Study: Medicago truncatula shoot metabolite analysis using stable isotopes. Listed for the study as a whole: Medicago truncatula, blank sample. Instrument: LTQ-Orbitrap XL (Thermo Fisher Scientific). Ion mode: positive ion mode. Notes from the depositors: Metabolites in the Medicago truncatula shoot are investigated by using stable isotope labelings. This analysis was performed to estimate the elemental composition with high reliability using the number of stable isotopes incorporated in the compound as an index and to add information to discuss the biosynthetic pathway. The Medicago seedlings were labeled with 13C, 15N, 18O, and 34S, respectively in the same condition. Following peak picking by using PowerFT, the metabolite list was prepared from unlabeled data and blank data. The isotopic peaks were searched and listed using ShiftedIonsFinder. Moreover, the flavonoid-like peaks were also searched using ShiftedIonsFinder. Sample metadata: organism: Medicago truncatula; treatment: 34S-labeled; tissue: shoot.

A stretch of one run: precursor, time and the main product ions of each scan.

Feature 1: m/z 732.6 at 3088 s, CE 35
strong (>30%): 570.5
medium (5-30%): 621.5 571.5
weak (<5%): 715.5 714.6

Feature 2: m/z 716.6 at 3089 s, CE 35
strong (>30%): 575.5 554.4

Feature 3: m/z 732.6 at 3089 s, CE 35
strong (>30%): 570.4

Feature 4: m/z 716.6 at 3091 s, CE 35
strong (>30%): 575.5 554.5

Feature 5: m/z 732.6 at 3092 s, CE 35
strong (>30%): 570.4

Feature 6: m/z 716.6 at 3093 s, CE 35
strong (>30%): 575.5 554.4
weak (<5%): 536.6

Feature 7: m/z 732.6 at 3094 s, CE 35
strong (>30%): 570.4

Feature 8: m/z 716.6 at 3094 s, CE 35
strong (>30%): 575.5 554.5
weak (<5%): 536.5

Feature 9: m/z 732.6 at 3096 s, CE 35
strong (>30%): 570.4

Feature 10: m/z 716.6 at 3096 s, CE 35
strong (>30%): 575.5 554.4
weak (<5%): 536.8

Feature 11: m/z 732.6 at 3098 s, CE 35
strong (>30%): 570.4

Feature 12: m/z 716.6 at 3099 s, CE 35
strong (>30%): 575.5 554.5
weak (<5%): 536.6

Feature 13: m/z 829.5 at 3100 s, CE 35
strong (>30%): 551.4 519.4
medium (5-30%): 731.6 333.4
weak (<5%): 717.5 691.5 520.4

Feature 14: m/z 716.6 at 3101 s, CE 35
strong (>30%): 554.5
medium (5-30%): 575.5
weak (<5%): 576.6

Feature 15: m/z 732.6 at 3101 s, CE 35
strong (>30%): 570.4
medium (5-30%): 714.6 713.5 552.6

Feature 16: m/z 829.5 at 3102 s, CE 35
strong (>30%): 551.4 519.4
medium (5-30%): 731.6
weak (<5%): 520.5 333.4

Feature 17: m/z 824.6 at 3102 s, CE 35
strong (>30%): 806.9 805.6 781.5 779.0 778.3 683.8 682.0 681.2 659.7 657.8 547.4 519.5
medium (5-30%): 780.2 765.5 764.6 761.7 752.5 739.7 725.8 701.8 694.5 660.7 658.5 620.5 567.3 554.6 528.3 357.3

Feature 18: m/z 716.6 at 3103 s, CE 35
strong (>30%): 575.5 554.5
weak (<5%): 698.5 536.5

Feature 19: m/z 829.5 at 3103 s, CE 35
strong (>30%): 551.4 519.4
medium (5-30%): 731.5 333.3
weak (<5%): 691.4 520.4

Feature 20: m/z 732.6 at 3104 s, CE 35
strong (>30%): 570.4
medium (5-30%): 714.3 713.4 552.6 519.4 455.4
weak (<5%): 715.4 686.5 619.5 571.4

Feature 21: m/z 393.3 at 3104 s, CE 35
strong (>30%): 375.4 253.2 157.1
medium (5-30%): 357.3 335.3 319.4 301.3 291.3 283.4 265.3 239.3 237.2 235.2 225.2 223.3 221.3 211.2 209.2 197.3 187.2 185.0 183.2 175.1 173.1 169.2 161.2 159.1 145.1

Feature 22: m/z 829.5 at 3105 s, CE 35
strong (>30%): 551.4 519.3
medium (5-30%): 731.5 333.3
weak (<5%): 520.3

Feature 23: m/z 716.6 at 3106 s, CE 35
strong (>30%): 575.5 554.4

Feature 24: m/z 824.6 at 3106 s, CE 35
strong (>30%): 806.6 805.8 781.7 781.0 779.9 683.6 658.9 657.6 569.4 547.5 519.4
medium (5-30%): 778.7 765.6 765.0 740.1 701.7 693.9 682.9 681.7 660.6 655.5 637.1 568.4 567.4 545.7 511.7 505.5 375.8

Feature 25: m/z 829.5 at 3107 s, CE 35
strong (>30%): 551.4 519.5
medium (5-30%): 731.6 552.3 520.4 333.3
weak (<5%): 732.6 453.4

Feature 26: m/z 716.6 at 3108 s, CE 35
strong (>30%): 575.5 554.5
weak (<5%): 698.7

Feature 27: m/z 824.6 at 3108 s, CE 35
strong (>30%): 806.4 805.5 683.8 657.7 547.5 519.5
medium (5-30%): 781.8 781.2 777.6 765.6 764.5 739.8 701.6 694.4 682.6 680.6 660.7 659.5 657.1 652.5 624.7 601.6 598.5 574.2 548.6 517.7 498.7 497.5

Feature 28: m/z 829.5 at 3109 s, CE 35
strong (>30%): 551.4 519.4
medium (5-30%): 731.5 552.4 520.4 333.3
weak (<5%): 771.6 732.6 453.3

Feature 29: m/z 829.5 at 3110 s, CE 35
strong (>30%): 551.4 519.4
medium (5-30%): 731.4 552.5 520.4 333.3
weak (<5%): 771.5 453.4

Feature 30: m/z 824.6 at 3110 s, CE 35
strong (>30%): 805.3 781.6 683.7 657.7 547.6 519.5
medium (5-30%): 806.6 789.2 780.6 777.8 766.5 765.4 739.4 738.1 700.3 682.4 681.4 680.7 673.5 659.6 658.7 655.2 619.1 568.9 523.2 497.5 485.2 482.4
